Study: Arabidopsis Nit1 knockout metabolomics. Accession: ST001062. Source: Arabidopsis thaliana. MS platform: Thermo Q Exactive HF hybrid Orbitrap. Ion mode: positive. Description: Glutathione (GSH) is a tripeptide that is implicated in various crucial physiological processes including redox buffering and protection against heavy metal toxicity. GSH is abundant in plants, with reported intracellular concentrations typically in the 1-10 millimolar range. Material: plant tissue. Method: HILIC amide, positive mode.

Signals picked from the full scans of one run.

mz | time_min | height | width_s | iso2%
393.0586 | 3.73 | 3.0e6 | 11 | -
333.1183 | 3.73 | 2.1e6 | 9 | -
97.0285 | 3.73 | 1.8e6 | 4 | -
399.1402 | 3.73 | 1.3e6 | 5 | -
114.0551 | 3.74 | 2.9e6 | 9 | -
170.0575 | 3.74 | 1.3e6 | 8 | -
92.0370 | 3.74 | 1.1e6 | 5 | -
252.1093 | 3.75 | 6.9e6 | 12 | -
160.0605 | 3.75 | 5.5e6 | 10 | -
84.0445 | 3.75 | 2.5e6 | 7 | -
109.0649 | 3.75 | 2.4e6 | 7 | -
176.0919 | 3.75 | 2.3e6 | 5 | -
420.2232 | 3.75 | 1.3e6 | 7 | -
136.0619 | 3.75 | 1.2e6 | 9 | -
158.0813 | 3.75 | 1.1e6 | 7 | -
146.0635 | 3.76 | 5.0e6 | 3 | -
318.3005 | 3.76 | 2.2e6 | 3 | -
85.0649 | 3.76 | 1.7e6 | 2 | -
341.8181 | 3.76 | 1.6e6 | 6 | -
151.0755 | 3.77 | 4.0e6 | 7 | -
240.8663 | 3.77 | 3.4e6 | 17 | -
147.0652 | 3.77 | 1.9e6 | 19 | -
316.2849 | 3.77 | 1.7e6 | 3 | -
139.0390 | 3.77 | 1.3e6 | 8 | -
111.0918 | 3.77 | 1.0e6 | 9 | -
141.9129 | 3.77 | 9.6e5 | 20 | -
282.0611 | 3.78 | 8.0e6 | 5 | -
280.0454 | 3.78 | 2.2e6 | 5 | -
298.0560 | 3.78 | 1.9e6 | 5 | -
142.0500 | 3.78 | 1.4e6 | 10 | -
139.9148 | 3.80 | 6.5e6 | 21 | -
84.0445 | 3.80 | 2.8e6 | 2 | -
184.0606 | 3.80 | 2.7e6 | 5 | -
233.0593 | 3.81 | 5.2e6 | 7 | 5
228.1232 | 3.81 | 2.8e6 | 4 | -
199.0966 | 3.81 | 1.6e6 | 12 | -
139.0584 | 3.81 | 1.3e6 | 8 | -
125.0711 | 3.81 | 1.2e6 | 21 | -
133.0649 | 3.81 | 1.2e6 | 2 | -
210.0611 | 3.81 | 1.2e6 | 11 | -
320.1343 | 3.81 | 1.2e6 | 5 | -
141.0547 | 3.81 | 1.1e6 | 8 | -
138.0187 | 3.82 | 7.2e6 | 1 | -
194.0484 | 3.82 | 5.9e6 | 1 | -
328.1427 | 3.82 | 5.8e6 | 1 | -
211.1331 | 3.82 | 5.2e6 | 1 | -
259.0152 | 3.82 | 2.7e6 | 1 | -
229.1436 | 3.82 | 2.1e6 | 1 | -
162.0585 | 3.82 | 1.7e6 | 1 | -
264.1267 | 3.82 | 1.4e6 | 1 | -
135.1169 | 3.82 | 1.3e6 | 2 | -
263.0951 | 3.82 | 1.2e6 | 1 | -
227.1279 | 3.82 | 1.1e6 | 2 | -
129.0547 | 3.82 | 9.4e5 | 23 | -
282.1550 | 3.82 | 8.5e6 | 10 | -
378.1762 | 3.82 | 6.2e6 | 9 | 2
85.0649 | 3.82 | 4.7e6 | 6 | -
406.2076 | 3.82 | 4.3e6 | 19 | -
760.5128 | 3.82 | 3.4e6 | 2 | -
571.4724 | 3.82 | 3.4e6 | 2 | -
310.1498 | 3.82 | 2.5e6 | 11 | -
282.0974 | 3.82 | 2.3e6 | 9 | -
762.5277 | 3.82 | 2.1e6 | 2 | -
140.0343 | 3.82 | 2.0e6 | 2 | -
573.4884 | 3.82 | 2.0e6 | 2 | -
103.0755 | 3.82 | 1.5e6 | 11 | -
236.1130 | 3.82 | 1.2e6 | 4 | -
549.4882 | 3.82 | 1.1e6 | 2 | -
312.1654 | 3.82 | 1.1e6 | 8 | -
115.0755 | 3.82 | 1.1e6 | 4 | -
202.1261 | 3.82 | 1.0e6 | 71 | -
575.5039 | 3.82 | 9.5e5 | 2 | -
558.1908 | 3.83 | 1.1e6 | 2 | -
432.2594 | 3.83 | 1.1e6 | 4 | -
230.1025 | 3.84 | 2.1e6 | 7 | -
310.1861 | 3.84 | 1.4e6 | 3 | -
146.0635 | 3.85 | 6.3e6 | 5 | -
353.1921 | 3.85 | 3.0e6 | 9 | -
361.1496 | 3.85 | 1.0e6 | 8 | -
88.0758 | 3.87 | 3.9e6 | 14 | -
124.0394 | 3.88 | 8.0e6 | 5 | -
85.0649 | 3.90 | 2.6e6 | 4 | -
425.1575 | 3.90 | 2.4e6 | 8 | -
409.1836 | 3.90 | 2.2e6 | 7 | -
174.1126 | 3.90 | 1.6e6 | 13 | -
143.0816 | 3.91 | 1.7e6 | 19 | -
303.0843 | 3.91 | 1.2e6 | 10 | -
92.0370 | 3.92 | 1.2e6 | 5 | -
113.0598 | 3.95 | 1.4e6 | 10 | -
287.1104 | 3.95 | 9.4e5 | 8 | -
118.0652 | 3.97 | 2.1e6 | 8 | -
146.0635 | 3.98 | 5.7e6 | 3 | -
130.1591 | 3.98 | 1.6e6 | 11 | -
131.0492 | 3.99 | 1.6e6 | 2 | -
88.0758 | 4.02 | 3.7e6 | 9 | -
381.0950 | 4.03 | 5.4e6 | 7 | 7
135.1016 | 4.03 | 4.4e6 | 6 | -
131.0492 | 4.03 | 3.9e6 | 3 | -
365.1211 | 4.03 | 2.6e6 | 8 | -
118.0652 | 4.03 | 2.3e6 | 7 | -
130.1591 | 4.03 | 1.5e6 | 3 | -
103.0543 | 4.03 | 1.3e6 | 5 | -
163.0754 | 4.08 | 8.2e6 | 9 | -
162.0551 | 4.08 | 4.5e6 | 11 | -
131.0492 | 4.08 | 4.1e6 | 3 | -
148.0605 | 4.08 | 1.8e6 | 8 | -
323.1638 | 4.08 | 1.4e6 | 10 | -
146.0635 | 4.09 | 5.6e6 | 6 | -
395.1316 | 4.09 | 4.8e6 | 4 | 4
314.1455 | 4.09 | 1.8e6 | 13 | -
427.1369 | 4.09 | 1.5e6 | 4 | -
102.1279 | 4.12 | 4.0e6 | 3 | -
225.0870 | 4.15 | 1.1e6 | 6 | -
170.1177 | 4.16 | 6.6e6 | 51 | -
146.0635 | 4.16 | 5.4e6 | 5 | -
131.0492 | 4.16 | 5.3e6 | 4 | -
319.1368 | 4.16 | 2.8e6 | 8 | -
335.1106 | 4.16 | 2.7e6 | 8 | 7
188.1283 | 4.16 | 2.7e6 | 55 | -
118.0652 | 4.16 | 2.3e6 | 6 | -
130.1591 | 4.16 | 2.1e6 | 12 | -
342.2126 | 4.16 | 2.1e6 | 10 | -
401.1211 | 4.16 | 1.3e6 | 8 | -
199.1887 | 4.17 | 1.3e6 | 147 | -
189.1275 | 4.19 | 1.7e6 | 6 | -
538.2288 | 4.21 | 1.3e6 | 8 | -
270.1186 | 4.21 | 1.2e6 | 8 | -
289.0557 | 4.22 | 6.6e6 | 7 | -
127.0391 | 4.22 | 6.4e6 | 11 | -
306.1186 | 4.22 | 3.6e6 | 8 | -
327.0479 | 4.22 | 1.6e6 | 18 | -
280.1393 | 4.22 | 1.2e6 | 10 | -
385.1472 | 4.22 | 1.1e6 | 9 | -
380.1919 | 4.25 | 3.8e6 | 15 | -
207.1382 | 4.25 | 2.3e6 | 13 | -
131.0492 | 4.26 | 4.9e6 | 6 | -
503.3218 | 4.26 | 1.9e6 | 9 | -
118.0652 | 4.27 | 2.1e6 | 3 | -
379.0961 | 4.28 | 2.1e6 | 7 | -
210.0610 | 4.28 | 1.6e6 | 8 | -
225.1122 | 4.28 | 1.2e6 | 6 | -
88.0758 | 4.29 | 3.9e6 | 16 | -
243.1228 | 4.29 | 1.5e6 | 5 | -
236.1130 | 4.29 | 1.3e6 | 6 | -
261.1335 | 4.29 | 1.2e6 | 4 | -
112.0394 | 4.29 | 1.0e6 | 10 | -
191.1027 | 4.31 | 1.2e6 | 7 | -
782.5688 | 4.31 | 1.2e6 | 6 | -
144.9823 | 4.33 | 5.8e6 | 24 | -
146.0635 | 4.33 | 5.2e6 | 14 | -
103.0543 | 4.33 | 2.8e6 | 7 | -
118.0652 | 4.33 | 2.4e6 | 16 | -
780.5537 | 4.33 | 2.1e6 | 4 | -
319.1289 | 4.33 | 1.4e6 | 6 | -
316.0666 | 4.33 | 1.0e6 | 15 | -
127.0390 | 4.34 | 5.8e6 | 3 | -
566.1873 | 4.34 | 3.3e6 | 6 | 6
180.0867 | 4.34 | 2.5e6 | 9 | -
758.5695 | 4.34 | 2.2e6 | 4 | 19
778.5386 | 4.34 | 1.3e6 | 3 | -
111.0554 | 4.34 | 9.5e5 | 34 | -
161.0598 | 4.35 | 6.6e6 | 6 | -
404.2282 | 4.35 | 4.7e6 | 9 | 3
211.0967 | 4.35 | 4.2e6 | 7 | -
291.1739 | 4.35 | 3.3e6 | 6 | 5
130.1591 | 4.35 | 2.3e6 | 6 | -
133.0648 | 4.35 | 2.2e6 | 7 | -
219.1017 | 4.35 | 2.0e6 | 8 | -
409.1837 | 4.35 | 1.1e6 | 7 | -
318.1549 | 4.35 | 2.3e6 | 18 | -
756.5541 | 4.35 | 2.2e6 | 4 | -
291.2359 | 4.35 | 2.1e6 | 7 | -
89.0598 | 4.35 | 1.7e6 | 8 | -
282.1549 | 4.35 | 9.3e5 | 9 | -
127.0391 | 4.38 | 5.5e6 | 4 | -
540.2444 | 4.38 | 4.9e6 | 8 | 8
321.1448 | 4.38 | 1.4e6 | 7 | -
269.1427 | 4.38 | 9.8e5 | 8 | -
88.0758 | 4.39 | 3.8e6 | 4 | -
508.2043 | 4.40 | 9.8e5 | 5 | -
130.1591 | 4.41 | 2.8e6 | 4 | -
311.0739 | 4.42 | 2.4e6 | 10 | -
289.0688 | 4.42 | 1.7e6 | 9 | 7
273.0947 | 4.42 | 1.3e6 | 10 | -
122.0965 | 4.42 | 9.9e5 | 71 | -
137.0590 | 4.45 | 1.6e6 | 7 | -
88.0758 | 4.46 | 4.0e6 | 6 | -
104.1071 | 4.48 | 3.6e6 | 2 | -
538.2289 | 4.48 | 2.3e6 | 6 | -
286.1288 | 4.48 | 2.0e6 | 10 | -
84.0445 | 4.48 | 1.7e6 | 47 | -
257.1134 | 4.48 | 1.5e6 | 7 | -
111.0554 | 4.48 | 1.0e6 | 34 | -
126.0551 | 4.51 | 2.5e6 | 3 | -
74.0965 | 4.51 | 1.3e6 | 9 | -
144.0657 | 4.51 | 5.9e6 | 5 | 88
61.0399 | 4.54 | 1.2e6 | 98 | -
289.1262 | 4.54 | 1.8e6 | 12 | -
305.1001 | 4.54 | 1.1e6 | 10 | -
317.0636 | 4.55 | 1.5e6 | 6 | -
130.1592 | 4.56 | 3.4e6 | 13 | -
166.0726 | 4.57 | 2.5e6 | 7 | -
295.1214 | 4.57 | 1.1e6 | 17 | -
104.1071 | 4.58 | 5.6e6 | 6 | -
96.0445 | 4.59 | 1.0e6 | 6 | -
279.1078 | 4.60 | 2.0e6 | 7 | -
117.0548 | 4.61 | 1.8e6 | 8 | -
150.0776 | 4.61 | 1.5e6 | 8 | -
221.1210 | 4.61 | 1.0e6 | 5 | -
124.0394 | 4.61 | 4.5e6 | 2 | -
296.1344 | 4.62 | 8.3e6 | 8 | 2
162.0551 | 4.62 | 3.4e6 | 5 | -
379.0963 | 4.62 | 2.6e6 | 5 | -
280.1394 | 4.62 | 2.1e6 | 9 | -
361.1974 | 4.62 | 2.0e6 | 8 | -
230.1391 | 4.62 | 1.9e6 | 21 | -
92.0370 | 4.62 | 1.3e6 | 12 | -
210.0612 | 4.64 | 3.0e6 | 3 | -
267.1441 | 4.65 | 7.5e6 | 6 | -
284.1707 | 4.65 | 6.2e6 | 7 | -
88.0758 | 4.65 | 4.0e6 | 12 | -
233.0594 | 4.65 | 2.2e6 | 5 | -
87.0806 | 4.65 | 2.2e6 | 6 | -
404.1919 | 4.66 | 5.8e6 | 4 | 3
99.0442 | 4.66 | 5.2e6 | 2 | -
540.2446 | 4.66 | 3.4e6 | 8 | -
219.1018 | 4.66 | 1.6e6 | 8 | -
85.0285 | 4.66 | 1.6e6 | 5 | -
197.0810 | 4.66 | 1.4e6 | 5 | -
294.1187 | 4.66 | 1.3e6 | 7 | -
180.0868 | 4.66 | 1.3e6 | 6 | -
259.0792 | 4.66 | 1.1e6 | 3 | -
225.1124 | 4.66 | 1.1e6 | 5 | -
97.0286 | 4.66 | 1.0e6 | 6 | -
399.1703 | 4.67 | 6.6e6 | 9 | -
138.1279 | 4.67 | 4.7e6 | 9 | -
218.1034 | 4.67 | 3.5e6 | 9 | -
237.0972 | 4.67 | 2.8e6 | 8 | -
278.1238 | 4.67 | 2.6e6 | 9 | -
145.0497 | 4.67 | 2.4e6 | 5 | 6
118.0652 | 4.67 | 2.2e6 | 17 | -
503.3219 | 4.67 | 2.1e6 | 4 | -
163.0603 | 4.67 | 1.6e6 | 4 | -
170.1000 | 4.67 | 1.0e6 | 8 | -
171.1381 | 4.67 | 9.5e5 | 5 | -
261.0973 | 4.67 | 1.0e6 | 9 | -
99.0442 | 4.68 | 4.6e6 | 5 | -
465.2641 | 4.70 | 9.8e5 | 6 | -
118.0820 | 4.72 | 5.3e6 | 5 | -
116.0791 | 4.72 | 1.4e6 | 5 | -
353.1750 | 4.72 | 1.0e6 | 5 | -
541.2480 | 4.72 | 9.9e5 | 9 | -
478.1239 | 4.73 | 2.9e6 | 8 | 15
348.2022 | 4.73 | 2.8e6 | 12 | -
400.1616 | 4.73 | 2.7e6 | 9 | -
186.1490 | 4.73 | 1.3e6 | 7 | -
464.2800 | 4.73 | 1.0e6 | 4 | -
132.0656 | 4.73 | 9.7e5 | 10 | -
377.1751 | 4.74 | 2.0e6 | 5 | -
378.1765 | 4.74 | 1.4e6 | 10 | -
308.1319 | 4.74 | 1.4e6 | 5 | -
487.2120 | 4.74 | 1.2e6 | 4 | -
344.1919 | 4.75 | 1.0e6 | 10 | -
105.1105 | 4.76 | 1.8e6 | 4 | -
142.0864 | 4.76 | 4.2e6 | 8 | -
306.1009 | 4.76 | 3.3e6 | 9 | 7
224.0920 | 4.76 | 2.5e6 | 6 | -
399.2170 | 4.76 | 1.7e6 | 4 | -
343.2959 | 4.76 | 1.5e6 | 4 | -
286.1288 | 4.76 | 1.5e6 | 8 | -
293.0992 | 4.76 | 1.1e6 | 5 | -
503.1914 | 4.76 | 9.6e5 | 4 | -
60.0811 | 4.77 | 1.3e6 | 4 | -
267.0979 | 4.79 | 3.9e6 | 5 | -
259.0792 | 4.79 | 2.4e6 | 5 | -
137.0459 | 4.79 | 2.0e6 | 5 | -
538.2289 | 4.79 | 1.8e6 | 4 | -
275.0531 | 4.79 | 1.6e6 | 5 | 4
200.0919 | 4.79 | 1.5e6 | 4 | -
305.1210 | 4.82 | 3.6e6 | 6 | -
366.2127 | 4.82 | 2.6e6 | 11 | -
321.0949 | 4.82 | 1.9e6 | 7 | 4
392.0746 | 4.82 | 1.3e6 | 4 | -
376.1007 | 4.82 | 1.2e6 | 4 | -
570.2188 | 4.82 | 3.4e6 | 7 | 7
124.0395 | 4.82 | 2.9e6 | 4 | -
121.0860 | 4.82 | 2.9e6 | 7 | -
350.1450 | 4.82 | 1.6e6 | 7 | -
352.1606 | 4.82 | 1.5e6 | 8 | -
171.0653 | 4.82 | 1.3e6 | 7 | -
328.1969 | 4.82 | 1.1e6 | 8 | -
95.0605 | 4.83 | 9.4e5 | 4 | -
373.1286 | 4.86 | 5.3e6 | 5 | 3
425.1213 | 4.86 | 4.6e6 | 5 | 7
105.1104 | 4.86 | 4.4e6 | 7 | -
355.1180 | 4.86 | 1.6e6 | 5 | -
146.0635 | 4.87 | 5.0e6 | 18 | -
409.1474 | 4.87 | 3.3e6 | 5 | -
289.1261 | 4.87 | 2.3e6 | 4 | -
354.1763 | 4.87 | 2.1e6 | 6 | -
305.1001 | 4.87 | 1.3e6 | 7 | -
114.0663 | 4.88 | 3.2e6 | 5 | -
434.1168 | 4.88 | 1.1e6 | 5 | -
433.1133 | 4.90 | 4.6e6 | 5 | -
284.1707 | 4.90 | 4.0e6 | 7 | -
267.1441 | 4.90 | 2.9e6 | 7 | -
720.5546 | 4.90 | 1.7e6 | 7 | -
287.0553 | 4.90 | 9.9e5 | 5 | -
176.1106 | 4.92 | 1.8e6 | 4 | -
600.2292 | 4.92 | 1.2e6 | 7 | -
326.1238 | 4.93 | 3.0e6 | 5 | -
146.0602 | 4.93 | 2.0e6 | 4 | -
207.0655 | 4.93 | 1.4e6 | 6 | -
371.1453 | 4.93 | 8.1e6 | 4 | 3
192.0657 | 4.93 | 5.8e6 | 4 | -
207.1053 | 4.93 | 2.4e6 | 4 | -
231.1341 | 4.93 | 2.2e6 | 5 | -
189.0946 | 4.93 | 1.6e6 | 4 | -
156.1021 | 4.93 | 1.4e6 | 5 | -
100.1122 | 4.95 | 5.5e6 | 3 | -
481.1348 | 4.95 | 1.7e6 | 4 | 14
464.1082 | 4.95 | 9.5e5 | 4 | -
124.1122 | 4.96 | 3.0e6 | 4 | -
204.0877 | 4.96 | 2.4e6 | 4 | 7
342.1763 | 4.96 | 1.3e6 | 5 | -
516.1805 | 4.96 | 1.1e6 | 5 | -
102.1279 | 4.96 | 7.8e6 | 15 | -
158.0272 | 4.97 | 6.0e6 | 4 | 4
141.0005 | 4.97 | 2.0e6 | 37 | -
302.1237 | 4.99 | 7.2e6 | 7 | -
153.1275 | 4.99 | 4.3e6 | 6 | -
282.1551 | 4.99 | 1.1e6 | 4 | -
319.1367 | 4.99 | 1.1e6 | 3 | -
191.1433 | 4.99 | 9.4e5 | 2 | -
314.1812 | 4.99 | 5.8e6 | 6 | -
177.0660 | 4.99 | 1.5e6 | 9 | -
308.1330 | 4.99 | 1.3e6 | 9 | -
92.0369 | 4.99 | 1.1e6 | 7 | -
135.1016 | 4.99 | 1.1e6 | 4 | -
104.3993 | 4.99 | 1.0e6 | 6 | -
416.4232 | 5.00 | 1.0e6 | 5 | -
103.8148 | 5.00 | 9.5e5 | 5 | -
138.1278 | 5.01 | 6.9e6 | 3 | -
218.1033 | 5.01 | 4.8e6 | 4 | 12
478.1238 | 5.01 | 4.6e6 | 4 | 13
170.0999 | 5.01 | 1.4e6 | 3 | -
495.1501 | 5.01 | 1.3e6 | 3 | -
108.1321 | 5.03 | 1.9e6 | 4 | -
105.4174 | 5.03 | 1.4e6 | 5 | -
102.8208 | 5.03 | 1.3e6 | 4 | -
112.0757 | 5.04 | 4.4e6 | 2 | -
102.1279 | 5.04 | 6.1e6 | 3 | -
140.0706 | 5.04 | 2.6e6 | 2 | -
373.1284 | 5.05 | 6.5e6 | 3 | -
70.0652 | 5.05 | 4.0e6 | 2 | -
118.0652 | 5.05 | 2.6e6 | 16 | -
474.2337 | 5.05 | 2.1e6 | 4 | -
355.1178 | 5.05 | 2.1e6 | 3 | -
377.1607 | 5.05 | 1.4e6 | 3 | -
526.1921 | 5.05 | 1.3e6 | 3 | -
399.2161 | 5.05 | 1.3e6 | 5 | -
146.0635 | 5.06 | 4.3e6 | 25 | -
600.2287 | 5.06 | 1.3e6 | 5 | -
124.0870 | 5.06 | 1.2e6 | 53 | -
364.1717 | 5.07 | 2.7e6 | 4 | -
72.0809 | 5.07 | 1.4e6 | 4 | -
280.0818 | 5.07 | 1.3e6 | 6 | -
83.0605 | 5.07 | 1.1e6 | 30 | -
70.0652 | 5.07 | 5.7e6 | 2 | -
100.0758 | 5.08 | 8.9e6 | 9 | -
163.1330 | 5.08 | 2.3e6 | 262 | -
365.1921 | 5.09 | 8.5e6 | 7 | -
116.0707 | 5.09 | 4.4e6 | 4 | -
175.1152 | 5.09 | 2.6e6 | 6 | -
400.2365 | 5.09 | 1.4e6 | 6 | -
111.0918 | 5.09 | 1.1e6 | 49 | -
154.0724 | 5.09 | 1.0e6 | 4 | -
516.1803 | 5.09 | 9.8e5 | 4 | -
433.1132 | 5.10 | 2.2e6 | 5 | -
140.0707 | 5.11 | 5.7e6 | 5 | -
196.0462 | 5.11 | 3.3e6 | 4 | 8
176.1105 | 5.11 | 3.2e6 | 3 | -
159.0784 | 5.11 | 9.7e5 | 7 | -
84.2883 | 5.11 | 9.3e5 | 7 | -
70.0652 | 5.12 | 8.1e6 | 4 | -
116.0707 | 5.13 | 4.6e6 | 3 | -
117.0574 | 5.13 | 3.0e6 | 5 | -
513.1324 | 5.13 | 2.8e6 | 4 | -
118.0652 | 5.13 | 2.5e6 | 10 | -
131.0685 | 5.13 | 2.1e6 | 4 | -
481.1345 | 5.15 | 2.2e6 | 3 | -
353.1712 | 5.15 | 9.9e5 | 4 | -
124.1122 | 5.15 | 2.4e6 | 3 | -
204.0875 | 5.15 | 2.1e6 | 3 | -
464.1082 | 5.15 | 1.3e6 | 2 | -
249.1157 | 5.16 | 2.3e6 | 4 | -
293.1168 | 5.19 | 7.0e6 | 3 | 5
301.1397 | 5.19 | 2.1e6 | 5 | -
506.1662 | 5.19 | 3.5e6 | 3 | -
326.1236 | 5.19 | 1.4e6 | 4 | -
